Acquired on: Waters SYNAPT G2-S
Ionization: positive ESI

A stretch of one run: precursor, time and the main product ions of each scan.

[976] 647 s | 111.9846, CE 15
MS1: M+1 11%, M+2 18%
++++ (50-100%) | 105.2770

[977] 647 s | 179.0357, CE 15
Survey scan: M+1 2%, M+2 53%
++++ (50-100%) | 121.0683 106.1433 120.9818 107.8500

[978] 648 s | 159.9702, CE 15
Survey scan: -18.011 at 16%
++++ (50-100%) | 140.6717

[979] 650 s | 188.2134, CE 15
++++ (50-100%) | 169.0151 122.0611 146.0251

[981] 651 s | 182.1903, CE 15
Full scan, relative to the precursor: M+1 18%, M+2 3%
++++ (50-100%) | 158.8813 139.1330 137.0930 156.1795 145.1206
+++ (20-50%) | 109.0925 120.9789 110.0633 131.0568 119.0638 127.0475 142.0762 142.8719

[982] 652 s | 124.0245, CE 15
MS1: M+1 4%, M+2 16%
++++ (50-100%) | 111.8855

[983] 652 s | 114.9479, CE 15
++++ (50-100%) | 111.2044

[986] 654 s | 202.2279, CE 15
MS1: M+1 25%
++++ (50-100%) | 131.9580
+++ (20-50%) | 144.0353 114.1489 159.0631 173.0347 161.0983 145.0630 168.8860 173.9155 129.8655

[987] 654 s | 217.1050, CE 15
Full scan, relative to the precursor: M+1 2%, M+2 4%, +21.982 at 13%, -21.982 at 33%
++++ (50-100%) | 102.0359 136.9274 161.1361
+++ (20-50%) | 136.9425 132.9890 133.9528 128.0636 115.0031

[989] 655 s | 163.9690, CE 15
++++ (50-100%) | 100.9474 130.0100 131.0968 104.9909

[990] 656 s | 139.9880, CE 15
++++ (50-100%) | 100.9547

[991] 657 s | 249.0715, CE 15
++++ (50-100%) | 232.0984 216.9286
+++ (20-50%) | 153.0032 127.8954 159.0960 128.0527 150.0673 192.0114 118.0679 137.0106 154.9260 213.0539

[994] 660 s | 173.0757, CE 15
++++ (50-100%) | 114.9458 129.1376 143.0815 126.0333
+++ (20-50%) | 155.9824 115.9884 133.9608 115.9480 117.9834 132.9596 119.8474 157.0409 114.9502 117.0586 134.9875 128.0140

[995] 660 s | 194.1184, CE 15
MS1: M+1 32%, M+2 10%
++++ (50-100%) | 136.9720 116.9768 138.9692 178.1024 107.0484 178.1219 169.1275 133.9595
+++ (20-50%) | 154.9797 105.9227 137.0416

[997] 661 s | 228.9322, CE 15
++++ (50-100%) | 185.9425 176.0549 112.9207 216.1193 150.9141
+++ (20-50%) | 112.0977 116.9265 185.1060

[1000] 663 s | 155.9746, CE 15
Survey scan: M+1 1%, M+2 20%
++++ (50-100%) | 113.9519 117.9195 131.1136
+++ (20-50%) | 114.9480

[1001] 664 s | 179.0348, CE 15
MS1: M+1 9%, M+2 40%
++++ (50-100%) | 106.0630 146.0623 164.0494 103.9545 153.9625 122.9811 119.9583
+++ (20-50%) | 120.9794 153.0854 119.9476 150.0454 145.0523

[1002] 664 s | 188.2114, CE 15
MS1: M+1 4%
++++ (50-100%) | 108.0427 173.0854 106.9652
+++ (20-50%) | 149.0836 146.0728 105.0700 131.0725 146.0927 105.9643

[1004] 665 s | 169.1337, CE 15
++++ (50-100%) | 137.1171 108.0984 114.1026 152.8755 114.9833
+++ (20-50%) | 136.1413 132.8802 133.8357 164.0351 134.0613 110.9253 136.9719 117.0236 134.0739 127.9671 153.1368 154.9811

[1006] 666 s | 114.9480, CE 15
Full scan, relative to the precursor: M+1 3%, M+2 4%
++++ (50-100%) | 113.6407

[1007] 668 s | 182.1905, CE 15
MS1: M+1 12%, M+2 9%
++++ (50-100%) | 102.9247 122.9701 163.0151
+++ (20-50%) | 119.9932 118.9979 150.0512 140.9893 182.1900 148.0244
++ (5-20%) | 122.9818 150.0227 134.9896

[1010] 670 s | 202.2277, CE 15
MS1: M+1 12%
++++ (50-100%) | 124.0533 102.8974
+++ (20-50%) | 137.8857 199.7880 110.9912 161.0896 107.0458 174.8602 105.0337 114.9551 173.1117 202.2305 131.9708 148.1774 148.9678 156.0849

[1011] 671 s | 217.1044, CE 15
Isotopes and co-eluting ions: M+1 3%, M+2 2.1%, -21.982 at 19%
++++ (50-100%) | 142.0810 120.0465 158.9500 164.9824 115.0557 202.0484
+++ (20-50%) | 202.0770 148.9064 135.1050 147.0781 110.0723 107.9846 178.9808 217.1064 115.9883 100.8964 114.9778 139.0580 175.1292 143.0717 140.8400

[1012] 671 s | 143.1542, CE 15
++++ (50-100%) | 103.9554

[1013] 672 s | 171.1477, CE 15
++++ (50-100%) | 132.9573
+++ (20-50%) | 132.0027 157.0638 114.9457
++ (5-20%) | 106.9595 113.9510

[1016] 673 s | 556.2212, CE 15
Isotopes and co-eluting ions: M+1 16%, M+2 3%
++++ (50-100%) | 114.0564 336.1276 156.0660
+++ (20-50%) | 259.8485 501.9942 462.1036 267.0869 416.8552 542.5240 126.0512 357.4409 176.0839
++ (5-20%) | 336.1669 517.3413 492.7715 376.3286 401.8126 447.6526 482.5152 190.9467 550.5085 126.0552 400.4198 384.0761 313.0511 429.7961 111.0458 299.8712 467.8374 495.0594 284.0462 462.4310

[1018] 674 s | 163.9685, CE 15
++++ (50-100%) | 154.1441
++ (5-20%) | 148.0244 148.0011
+ (0-5%) | 121.9910 154.1943 134.0567

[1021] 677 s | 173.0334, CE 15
++++ (50-100%) | 165.1681 157.0817 147.0915 133.0502 138.9665
+++ (20-50%) | 131.0687 132.9898 144.0799 106.9595 157.9046

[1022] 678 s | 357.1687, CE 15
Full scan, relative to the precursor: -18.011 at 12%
++++ (50-100%) | 305.6883 167.1603
+++ (20-50%) | 190.0221 170.1116 242.1078 250.8434 284.8572 316.1836 132.0482 166.0665 312.7033 277.0033
++ (5-20%) | 186.9914 188.0753 263.1255 264.1234

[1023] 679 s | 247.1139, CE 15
++++ (50-100%) | 229.8894 247.1127 159.1040 148.0798 190.9305 124.0855 214.1189 158.0941 191.1546
+++ (20-50%) | 121.0870 176.0923 134.0976 149.0579 159.9689 150.0724 207.0602 188.0179

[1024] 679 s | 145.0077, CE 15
++++ (50-100%) | 104.0078

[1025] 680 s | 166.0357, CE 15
++++ (50-100%) | 121.0496 121.0610 138.9863 109.1316

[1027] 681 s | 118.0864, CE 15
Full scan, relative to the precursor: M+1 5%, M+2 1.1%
++++ (50-100%) | 118.0866
+++ (20-50%) | 115.8758 108.0542 102.9335

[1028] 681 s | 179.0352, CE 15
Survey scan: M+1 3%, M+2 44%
++++ (50-100%) | 120.9833
+++ (20-50%) | 103.9564 151.0541 122.9826 156.0125
++ (5-20%) | 179.0358 120.9738 152.0594 154.1058 122.9780 134.0622

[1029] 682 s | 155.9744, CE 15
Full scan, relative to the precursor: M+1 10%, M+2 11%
++++ (50-100%) | 114.9473 142.0696
+++ (20-50%) | 143.0745

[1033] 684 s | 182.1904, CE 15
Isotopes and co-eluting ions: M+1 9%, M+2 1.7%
++++ (50-100%) | 132.0403 122.9801 109.1233 163.1861 148.0260 182.1917 144.0802
+++ (20-50%) | 136.9711 144.9939 100.8972 112.9547 137.0091 166.0530

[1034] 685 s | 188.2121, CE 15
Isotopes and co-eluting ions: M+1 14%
++++ (50-100%) | 141.0648 133.0150 105.0703 145.0865 133.0781 171.0565 160.9201 148.0790 149.1049 135.0124 139.9828
+++ (20-50%) | 105.9819 100.9324

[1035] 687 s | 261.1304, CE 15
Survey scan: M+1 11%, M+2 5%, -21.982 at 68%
++++ (50-100%) | 261.1322
+++ (20-50%) | 109.0750 128.8254 155.0286 243.1529
++ (5-20%) | 247.0639 245.1148 110.0614 200.9341 125.9648 185.1055 232.0713 191.0312 117.0694 128.0653 159.0788 156.0552 177.0247 178.0871 180.1400 171.0987 188.1048

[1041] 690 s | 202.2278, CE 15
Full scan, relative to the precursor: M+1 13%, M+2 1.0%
++++ (50-100%) | 169.0422 160.0837 124.9905 146.0955 163.0622 131.0711 176.0688 162.1303
+++ (20-50%) | 163.9655 185.0821 187.0701 145.0071 122.9924 141.0441 105.0452 159.1044 105.0570 145.9658 157.0871 108.0794 123.9435 136.9695
++ (5-20%) | 176.0638

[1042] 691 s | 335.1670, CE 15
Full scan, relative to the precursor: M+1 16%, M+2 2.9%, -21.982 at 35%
++++ (50-100%) | 335.1669
+ (0-5%) | 279.0925 214.1289 291.1852 294.2472 292.1482 300.9086 240.0733 316.2029 311.0822 165.1389 321.1499 107.0828 275.8841 303.2300 319.2025 201.0985 282.8980 315.2020 268.2247 294.1765 222.0756 256.2095 220.1184 174.0538 318.1559
